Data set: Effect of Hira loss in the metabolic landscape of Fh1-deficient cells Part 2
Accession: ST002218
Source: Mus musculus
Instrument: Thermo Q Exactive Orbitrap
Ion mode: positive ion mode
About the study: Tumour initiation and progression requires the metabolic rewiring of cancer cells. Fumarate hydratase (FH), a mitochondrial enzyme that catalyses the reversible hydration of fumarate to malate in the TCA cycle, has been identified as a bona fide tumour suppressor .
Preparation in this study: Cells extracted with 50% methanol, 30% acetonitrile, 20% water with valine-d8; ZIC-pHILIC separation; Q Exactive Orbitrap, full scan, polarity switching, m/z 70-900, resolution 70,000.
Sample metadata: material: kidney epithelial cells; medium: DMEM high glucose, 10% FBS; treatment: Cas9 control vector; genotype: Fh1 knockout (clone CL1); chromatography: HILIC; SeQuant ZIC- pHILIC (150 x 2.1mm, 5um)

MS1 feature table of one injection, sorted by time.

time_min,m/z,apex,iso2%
18.06,670.803,7.2e5,-
18.06,568.784,6.6e5,-
18.06,732.803,6.1e5,-
18.06,692.785,6.1e5,-
18.06,608.802,5.8e5,-
18.06,630.785,5.1e5,-
18.06,714.767,4.0e5,-
18.06,546.803,3.9e5,-
18.06,754.786,3.7e5,-
18.06,838.767,3.7e5,-
18.06,436.841,3.4e5,-
18.06,652.767,2.9e5,-
18.06,608.776,2.9e5,-
18.06,89.107,1.7e5,-
18.06,736.748,1.4e5,-
18.06,420.854,1.4e5,-
18.08,542.857,1.4e6,-
18.08,502.839,1.3e6,-
18.08,564.839,1.2e6,-
18.08,440.838,1.2e6,-
18.08,710.821,4.4e5,-
18.08,330.876,4.3e5,-
18.08,626.839,4.3e5,-
18.08,144.921,4.2e5,-
18.08,374.867,3.7e5,-
18.08,228.007,3.7e5,-
18.08,584.758,3.0e5,-
18.08,458.875,2.9e5,-
18.08,374.893,2.6e5,-
18.08,646.759,2.6e5,-
18.11,224.912,1.3e6,-
18.11,412.822,1.2e6,-
18.11,228.910,1.0e6,-
18.11,580.813,7.0e5,-
18.11,478.794,6.6e5,-
18.11,456.812,6.4e5,-
18.11,518.812,5.7e5,-
18.11,664.795,5.1e5,-
18.11,602.795,4.1e5,-
18.11,540.795,3.3e5,-
18.11,748.777,3.3e5,-
18.11,518.787,3.1e5,-
18.11,642.812,2.8e5,-
18.11,686.776,2.7e5,-
18.11,314.890,1.5e5,-
18.11,498.829,1.5e5,-
18.13,434.830,1.0e6,-
18.13,412.848,1.0e6,-
18.13,496.831,8.2e5,-
18.13,558.831,8.1e5,-
18.13,494.768,5.1e5,-
18.13,680.768,3.8e5,-
18.13,352.845,3.6e5,-
18.13,534.786,3.6e5,-
18.13,240.886,3.4e5,-
18.13,618.768,3.2e5,-
18.13,374.827,3.1e5,-
18.13,702.750,2.5e5,-
18.13,474.849,2.2e5,-
18.13,556.768,2.1e5,-
18.13,600.732,2.0e5,-
18.13,414.846,1.5e5,-
18.13,640.750,1.4e5,-
18.13,802.707,1.2e5,-
18.15,388.803,1.1e6,-
18.15,129.139,1.0e6,-
18.15,574.805,8.3e5,-
18.15,244.884,8.3e5,-
18.15,284.876,8.3e5,-
18.15,512.805,7.3e5,-
18.15,428.797,7.2e5,-
18.15,450.804,6.2e5,-
18.15,596.787,5.0e5,-
18.15,80.954,4.9e5,-
18.15,472.786,4.3e5,-
18.15,696.743,3.9e5,-
18.15,444.771,3.9e5,-
18.15,510.742,3.7e5,-
18.15,330.864,2.5e5,-
18.15,658.786,2.1e5,-
18.15,718.724,2.0e5,-
18.15,390.801,2.0e5,-
18.15,780.725,1.9e5,-
18.15,614.759,1.8e5,-
18.15,390.866,1.7e5,-
18.15,734.698,1.6e5,-
18.15,246.882,1.5e5,-
18.15,514.803,1.5e5,-
18.15,576.803,1.5e5,-
18.15,430.794,1.5e5,-
18.15,598.785,1.4e5,-
18.15,286.874,1.4e5,-
18.15,758.742,1.3e5,-
18.15,512.740,1.3e5,-
18.15,572.742,1.3e5,-
18.15,594.724,1.2e5,-
18.15,656.724,1.2e5,-
18.17,202.892,1.1e6,-
18.17,428.822,9.4e5,-
18.17,444.796,7.9e5,-
18.17,590.779,6.0e5,-
18.17,466.778,5.9e5,-
18.17,324.830,5.7e5,-
18.17,528.779,5.5e5,-
18.17,612.761,5.5e5,-
18.17,368.819,3.6e5,-
18.17,488.760,3.0e5,-
18.17,712.716,2.9e5,-
18.17,550.760,2.5e5,-
18.17,634.743,2.4e5,-
18.17,490.823,2.3e5,-
18.17,122.945,2.1e5,-
18.17,430.820,1.8e5,-
18.17,650.716,1.7e5,-
18.17,592.777,1.6e5,-
18.17,630.733,1.6e5,-
18.17,406.840,1.6e5,-
18.17,468.776,1.5e5,-
18.17,286.836,1.4e5,-
18.17,446.768,1.3e5,-
18.17,796.698,1.3e5,-
18.19,260.857,1.4e6,-
18.19,344.840,1.3e6,-
18.19,382.796,1.3e6,-
18.19,338.806,1.3e6,-
18.19,218.866,9.6e5,-
18.19,404.777,6.4e5,-
18.19,628.735,4.2e5,-
18.19,384.794,3.9e5,-
18.19,544.753,3.9e5,-
18.19,262.856,3.3e5,-
18.19,482.752,3.2e5,-
18.19,420.751,3.1e5,-
18.19,300.850,2.9e5,-
18.19,340.804,2.8e5,-
18.19,346.838,2.6e5,-
18.19,164.898,2.6e5,-
18.19,526.716,2.2e5,-
18.19,446.794,2.2e5,-
18.19,368.958,2.1e5,-
18.19,566.734,2.1e5,-
18.19,460.744,2.1e5,-
18.19,674.760,2.0e5,-
18.19,530.777,1.7e5,-
18.19,542.690,1.4e5,-
18.19,196.878,1.4e5,-
18.19,690.734,1.4e5,-
18.19,422.814,1.3e5,-
18.19,546.751,1.2e5,-
18.19,582.708,1.2e5,-
18.21,96.928,1.3e6,-
18.21,232.842,9.4e5,-
18.21,360.814,8.9e5,-
18.21,276.831,7.1e5,-
18.21,314.787,7.1e5,-
18.21,325.177,5.8e5,-
18.21,364.964,5.7e5,96
18.21,398.770,5.1e5,-
18.21,243.981,4.8e5,-
18.21,606.753,4.5e5,-
18.21,354.780,4.4e5,-
18.21,460.770,4.1e5,-
18.21,138.919,3.9e5,-
18.21,245.115,3.2e5,-
18.21,322.858,2.8e5,-
18.21,644.708,2.7e5,-
18.21,362.812,2.6e5,-
18.21,234.840,2.4e5,-
18.21,728.690,2.3e5,-
18.21,316.785,2.1e5,-
18.21,278.829,2.0e5,-
18.21,506.797,2.0e5,-
18.21,400.768,2.0e5,-
18.21,462.768,1.9e5,-
18.21,622.726,1.8e5,-
18.21,338.832,1.8e5,-
18.21,504.734,1.6e5,-
18.21,560.727,1.6e5,-
18.21,522.770,1.5e5,-
18.21,666.690,1.5e5,-
18.21,750.672,1.4e5,-
18.21,378.786,1.3e5,-
18.21,476.744,1.2e5,-
18.23,376.788,3.5e5,-
18.23,180.871,2.8e5,-
18.23,356.778,1.7e5,-
18.23,608.751,1.6e5,-
18.25,441.188,1.7e5,-
18.27,251.054,4.4e5,-
18.27,203.223,3.8e5,-
18.27,231.099,1.6e5,-
18.32,198.923,2.0e5,-
18.32,147.162,1.2e5,-
18.34,252.049,4.9e5,-
18.34,232.040,3.0e5,-
18.34,332.162,1.3e5,-
18.36,277.095,3.1e5,-
18.36,421.173,1.9e5,-
18.40,98.984,7.2e5,-
18.46,412.822,1.2e5,-
